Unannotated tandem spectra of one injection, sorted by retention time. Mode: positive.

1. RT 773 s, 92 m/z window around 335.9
# m/z,Intensity
281.048,100
297.079,81
301.137,67
343.289,32
282.048,29
298.079,25
351.211,22
365.272,22
240.229,21
313.901,19
283.044,17
360.887,16
299.076,15
308.085,13

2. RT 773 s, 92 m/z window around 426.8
# m/z,Intensity
459.483,100
230.246,70
460.489,30
231.247,9
449.791,8
441.799,6
371.790,5
445.793,4
461.493,4
421.320,4
393.297,4
404.798,3
430.883,3
443.794,3

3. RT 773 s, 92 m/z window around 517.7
# m/z,Intensity
441.798,100
445.793,91
442.798,45
446.795,30
449.788,29
371.791,29
443.797,26
459.806,20
486.816,15
439.801,14
447.792,14
482.826,14
463.798,13
404.791,10

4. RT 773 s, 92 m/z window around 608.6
# m/z,Intensity
355.069,100
529.649,65
529.750,64
494.708,58
610.184,58
502.736,56
540.675,55
441.806,52
356.067,50
538.775,48
498.739,46
572.799,45
527.194,44
522.816,44

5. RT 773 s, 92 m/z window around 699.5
# m/z,Intensity
550.713,100
577.677,80
609.662,79
671.666,79
665.703,79
583.713,77
600.803,75
597.661,74
350.899,74
574.702,73
561.722,72
640.768,69
634.743,69
429.090,66

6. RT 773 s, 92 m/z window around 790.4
# m/z,Intensity
704.587,100
697.507,76
678.681,75
700.575,73
636.075,67
749.650,61
690.626,58
668.645,57
667.619,54
594.674,51
661.610,51
589.750,48
584.625,48
723.718,48

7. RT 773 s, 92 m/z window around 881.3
# m/z,Intensity
590.660,100
613.611,87
725.512,87
802.606,83
720.704,79
735.632,72
689.555,69
688.549,69
635.691,67
801.554,67
734.670,64
715.883,63
712.659,63
682.657,61

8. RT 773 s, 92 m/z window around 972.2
# m/z,Intensity
830.597,100
748.511,81
840.556,79
833.503,75
763.565,69
754.476,68
821.478,64
734.562,60
713.521,60
870.676,58
610.664,55
875.537,55
756.570,55
754.594,54

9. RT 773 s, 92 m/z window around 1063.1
# m/z,Intensity
876.428,100
814.562,83
790.549,78
766.564,73
893.593,72
770.515,67
844.432,63
832.533,63
804.504,62
953.462,60
946.406,59
745.496,59
922.490,59
881.542,57

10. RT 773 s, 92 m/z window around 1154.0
# m/z,Intensity
1062.328,100
1015.553,98
924.488,93
902.435,92
919.718,84
878.569,82
864.531,81
863.536,81
819.440,79
966.450,76
944.390,75
158.962,75
911.488,74
869.487,72

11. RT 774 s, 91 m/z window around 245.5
# m/z,Intensity
230.246,100
231.249,14
269.955,5
271.954,5
223.061,2
182.959,2

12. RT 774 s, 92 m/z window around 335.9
# m/z,Intensity
281.048,100
297.079,69
301.138,61
299.066,30
282.049,28
298.080,20
360.884,17
313.902,15
358.885,14
283.044,13
343.293,12
351.212,12
371.097,11
308.083,10

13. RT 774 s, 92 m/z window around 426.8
# m/z,Intensity
459.484,100
230.245,63
460.487,23
441.801,18
449.788,16
445.791,15
432.880,12
421.323,11
371.796,11
430.890,10
445.113,9
231.251,9
399.348,8
429.083,8

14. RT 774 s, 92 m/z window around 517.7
# m/z,Intensity
441.797,100
445.793,75
442.800,34
443.798,31
449.789,30
371.792,27
446.792,24
486.816,15
463.802,14
447.794,14
459.808,14
482.826,11
439.806,11
404.789,9

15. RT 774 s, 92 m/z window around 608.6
# m/z,Intensity
355.067,100
535.761,98
561.679,76
563.679,71
564.674,69
484.748,68
570.646,65
587.678,61
504.691,61
555.735,59
528.694,58
519.838,57
518.778,57
512.723,57

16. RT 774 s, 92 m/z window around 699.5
# m/z,Intensity
610.595,100
597.652,85
689.148,63
606.631,59
570.688,55
638.639,54
565.669,51
594.714,50
658.820,47
654.699,46
599.598,44
584.777,44
605.686,43
589.714,40

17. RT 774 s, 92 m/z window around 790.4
# m/z,Intensity
591.754,100
615.645,92
656.673,60
640.721,54
632.642,54
632.712,54
629.710,54
711.599,52
684.609,51
556.706,51
829.938,51
651.654,50
617.772,49
741.556,48

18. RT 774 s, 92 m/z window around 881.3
# m/z,Intensity
707.542,100
784.413,97
715.534,77
691.557,76
678.691,75
766.716,72
727.564,70
715.876,70
794.790,65
601.716,64
742.619,63
720.598,62
921.992,61
667.569,60

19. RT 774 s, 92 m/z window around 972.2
# m/z,Intensity
812.482,100
817.536,60
636.634,53
825.530,43
882.558,40
766.452,39
797.621,38
778.642,38
771.698,37
745.688,37
743.561,37
714.700,36
817.434,34
784.549,33

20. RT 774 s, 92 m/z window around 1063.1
# m/z,Intensity
787.456,100
764.553,84
926.467,62
881.987,58
853.582,57
852.418,57
899.563,52
687.622,51
851.555,50
898.648,49
777.418,48
768.578,48
876.627,45
829.584,37

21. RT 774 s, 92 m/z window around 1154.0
# m/z,Intensity
839.402,100
922.515,97
1021.419,93
897.468,83
939.492,73
938.479,73
923.556,73
909.716,72
861.594,70
983.372,67
971.442,66
929.487,65
890.557,63
848.607,62

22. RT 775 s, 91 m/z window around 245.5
# m/z,Intensity
230.246,100
231.247,14
269.954,12
271.954,10
223.060,5
149.020,4
223.985,4
182.957,4
279.157,3
217.104,3
239.085,3
281.047,3
214.912,2
205.083,2

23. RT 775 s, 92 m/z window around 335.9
# m/z,Intensity
281.046,100
297.079,75
301.137,58
299.064,26
282.050,24
298.078,23
283.046,21
313.901,15
360.886,14
371.096,13
308.085,11
335.217,11
358.887,10
371.309,10

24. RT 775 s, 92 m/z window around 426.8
# m/z,Intensity
459.483,100
449.789,54
230.244,49
441.800,47
445.791,42
371.791,40
430.887,37
399.343,37
445.120,33
432.879,33
460.486,30
393.295,28
421.322,26
398.822,25

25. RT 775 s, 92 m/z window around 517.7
# m/z,Intensity
441.800,100
445.790,90
442.800,45
449.789,32
446.792,28
443.798,24
371.790,23
439.804,16
482.823,16
447.787,15
459.806,15
486.821,13
463.799,12
404.789,11

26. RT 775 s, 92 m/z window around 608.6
# m/z,Intensity
355.066,100
518.742,79
485.711,64
542.682,60
514.702,58
615.120,58
575.719,56
571.746,56
522.695,53
515.685,53
482.741,51
556.770,51
477.741,51
597.700,51

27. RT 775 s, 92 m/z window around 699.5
# m/z,Intensity
664.647,100
618.679,84
599.711,83
644.696,83
660.706,75
490.707,70
562.607,69
602.685,65
591.541,65
570.712,58
618.628,54
616.589,54
616.692,54
610.669,54

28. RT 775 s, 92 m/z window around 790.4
# m/z,Intensity
705.698,100
716.587,97
657.707,93
685.583,88
572.672,87
669.572,87
711.553,78
668.541,76
714.607,75
679.559,73
671.639,72
742.653,68
576.649,67
710.624,67

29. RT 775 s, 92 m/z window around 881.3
# m/z,Intensity
679.544,100
768.646,91
742.645,75
637.654,73
689.494,72
659.670,70
798.603,70
761.584,68
703.575,65
700.609,65
829.577,63
641.623,62
778.536,61
679.656,61

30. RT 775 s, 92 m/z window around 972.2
# m/z,Intensity
780.430,100
816.488,95
702.593,81
870.600,75
785.519,65
736.604,62
702.520,61
804.561,58
778.523,57
773.556,57
763.661,57
757.464,56
746.608,56
807.524,54

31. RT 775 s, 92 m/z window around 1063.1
# m/z,Intensity
748.498,100
911.666,92
885.536,91
875.531,81
847.586,80
756.548,80
753.498,75
749.509,75
944.456,75
921.805,74
846.485,71
786.462,68
859.534,67
876.532,63

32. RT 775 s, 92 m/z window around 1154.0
# m/z,Intensity
1097.408,100
972.413,94
971.428,94
894.460,90
1014.426,85
993.395,85
959.526,83
946.474,83
1046.392,81
918.596,81
1051.414,76
843.499,73
937.479,72
814.628,72

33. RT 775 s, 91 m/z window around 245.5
# m/z,Intensity
230.245,100
271.954,21
269.955,21
231.248,17
223.061,9
182.957,8
279.155,6
149.020,6
223.985,5
217.102,5
273.951,4
239.085,4
281.047,4
214.914,4

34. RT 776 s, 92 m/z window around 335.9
# m/z,Intensity
281.047,100
297.078,66
301.137,55
282.049,30
299.062,25
360.883,17
298.080,17
283.047,16
358.886,15
313.901,13
302.139,12
355.067,12
351.209,12
371.096,11

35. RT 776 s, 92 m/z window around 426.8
# m/z,Intensity
445.795,100
441.799,99
459.486,95
449.784,94
230.244,59
413.806,59
371.793,57
429.088,48
404.782,47
432.884,46
399.340,45
393.290,43
430.880,43
453.788,42

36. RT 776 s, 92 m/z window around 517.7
# m/z,Intensity
441.797,100
445.792,90
442.797,41
371.794,33
443.800,31
449.786,23
446.792,19
447.792,17
459.805,15
482.826,14
439.803,12
486.820,12
404.790,11
463.804,10

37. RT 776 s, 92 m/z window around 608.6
# m/z,Intensity
355.066,100
475.764,67
615.136,62
534.162,60
499.750,58
480.769,56
545.745,56
554.737,55
356.067,53
477.695,53
513.741,53
529.723,51
522.739,51
444.817,51

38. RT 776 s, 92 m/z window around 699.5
# m/z,Intensity
541.765,100
597.574,96
429.084,92
575.707,82
560.696,81
623.668,79
515.762,72
654.644,71
588.670,71
638.739,67
541.797,65
617.661,63
595.677,62
574.749,61

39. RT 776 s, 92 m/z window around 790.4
# m/z,Intensity
703.688,100
680.553,98
657.609,93
644.703,85
766.590,85
679.633,80
593.659,75
690.686,73
685.521,73
214.918,70
752.176,69
724.526,68
580.713,67
691.564,66

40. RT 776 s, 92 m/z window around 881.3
# m/z,Intensity
775.553,100
652.624,73
732.602,71
715.003,70
696.526,69
744.686,69
610.652,68
688.582,66
800.632,61
750.574,59
718.562,58
695.821,57
644.721,55
804.468,54

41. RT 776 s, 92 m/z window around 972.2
# m/z,Intensity
721.516,100
879.594,95
825.559,92
755.673,73
851.594,70
816.512,68
791.490,67
910.426,64
714.615,64
868.515,63
826.457,61
628.718,60
794.541,60
896.540,60

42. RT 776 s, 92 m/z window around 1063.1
# m/z,Intensity
832.505,100
824.575,92
869.394,73
943.396,68
907.489,67
728.519,67
854.748,65
839.555,65
833.570,57
821.458,57
911.458,56
799.564,56
877.550,55
288.923,55

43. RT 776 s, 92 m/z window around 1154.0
# m/z,Intensity
862.528,100
819.449,93
986.511,92
894.409,87
882.458,87
868.583,86
1028.311,83
1018.597,83
1042.561,73
785.482,73
1024.453,73
1018.389,72
873.407,72
749.569,71

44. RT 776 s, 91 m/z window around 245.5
# m/z,Intensity
230.246,100
269.954,28
271.954,25
231.249,14
223.060,11
182.959,10
223.987,10
279.156,8
149.021,7
273.953,6
214.914,6
281.046,6
205.083,5
217.103,5

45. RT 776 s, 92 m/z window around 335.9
# m/z,Intensity
281.048,100
297.079,61
301.137,55
282.050,32
299.067,22
298.081,19
360.886,17
313.903,15
283.049,15
371.097,11
308.088,11
358.886,11
335.218,10
333.198,9

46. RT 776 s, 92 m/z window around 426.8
# m/z,Intensity
449.784,100
441.803,76
445.794,61
393.299,53
255.192,45
430.887,44
421.320,42
371.790,39
446.118,39
398.783,39
442.800,39
404.785,39
320.916,38
438.775,38

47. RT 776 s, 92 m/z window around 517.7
# m/z,Intensity
441.799,100
445.793,76
442.799,41
443.800,34
371.794,32
446.796,30
449.790,30
459.808,21
447.796,16
482.824,13
486.821,13
404.791,13
463.804,12
439.806,12

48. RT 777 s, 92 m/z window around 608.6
# m/z,Intensity
555.764,100
526.665,90
355.066,89
577.796,83
460.763,82
610.183,72
493.715,67
534.700,65
500.727,63
551.732,62
541.685,61
480.715,60
573.708,56
561.855,53

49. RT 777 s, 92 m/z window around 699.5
# m/z,Intensity
609.679,100
515.688,94
594.682,91
601.702,83
605.675,81
650.580,73
596.641,72
525.761,70
580.619,69
472.719,62
588.599,58
531.721,56
577.712,53
563.722,52

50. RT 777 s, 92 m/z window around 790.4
# m/z,Intensity
660.653,100
653.592,75
658.645,68
635.622,67
740.711,62
580.638,59
547.773,58
622.631,57
666.631,56
721.582,56
707.669,56
661.701,54
639.670,46
689.546,45

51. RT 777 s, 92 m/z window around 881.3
# m/z,Intensity
750.494,100
780.599,87
707.643,83
781.581,73
743.631,71
712.548,70
684.643,68
840.516,68
808.519,67
800.727,66
789.532,66
764.533,65
763.434,65
754.585,64

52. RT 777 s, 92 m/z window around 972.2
# m/z,Intensity
870.497,100
894.658,95
723.618,76
762.563,62
745.532,62
689.624,59
662.675,58
789.537,57
823.557,52
817.552,52
639.633,51
801.481,51
795.551,51
770.491,50

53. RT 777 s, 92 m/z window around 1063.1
# m/z,Intensity
788.407,100
753.557,66
955.448,58
769.609,52
713.616,50
690.664,50
881.445,47
938.520,45
933.523,45
288.931,45
792.569,44
966.561,42
809.448,39
822.603,36

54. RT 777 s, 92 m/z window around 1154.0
# m/z,Intensity
968.415,100
978.678,74
834.495,74
1024.507,54
799.485,53
871.566,50
989.487,48
914.618,46
910.308,46
901.393,45
852.661,44
933.450,40
926.529,40
918.557,40

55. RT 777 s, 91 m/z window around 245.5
# m/z,Intensity
230.245,100
269.955,43
271.953,36
223.059,19
182.958,15
231.247,14
279.155,13
223.986,12
149.020,11
281.047,10
214.913,9
217.103,9
273.951,8
239.085,8

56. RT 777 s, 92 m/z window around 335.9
# m/z,Intensity
281.048,100
297.078,71
301.137,65
282.047,31
298.078,19
283.046,19
360.885,17
299.058,16
313.903,16
358.886,15
371.097,13
299.077,12
258.860,12
302.139,12

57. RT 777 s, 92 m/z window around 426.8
# m/z,Intensity
449.789,100
399.343,80
445.791,79
371.789,69
441.795,60
432.883,57
359.794,52
445.114,52
443.799,42
430.882,41
383.217,39
447.786,38
431.816,37
255.191,36

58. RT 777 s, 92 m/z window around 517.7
# m/z,Intensity
441.797,100
445.791,93
442.798,37
443.797,31
449.787,31
371.793,26
446.791,26
459.809,20
482.825,16
447.793,14
439.806,13
463.801,13
486.819,11
404.790,11

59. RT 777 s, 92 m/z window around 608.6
# m/z,Intensity
355.064,100
442.801,80
518.723,79
586.766,66
529.690,60
484.713,60
529.742,58
545.762,57
554.172,56
532.740,55
615.139,55
521.728,54
549.706,52
441.805,52

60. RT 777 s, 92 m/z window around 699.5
# m/z,Intensity
586.661,100
559.657,86
572.650,84
605.620,84
554.090,80
604.755,78
597.628,77
526.703,75
600.759,74
584.723,73
578.730,70
570.641,70
629.679,67
627.678,67

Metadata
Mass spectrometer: TripleTOF 6600
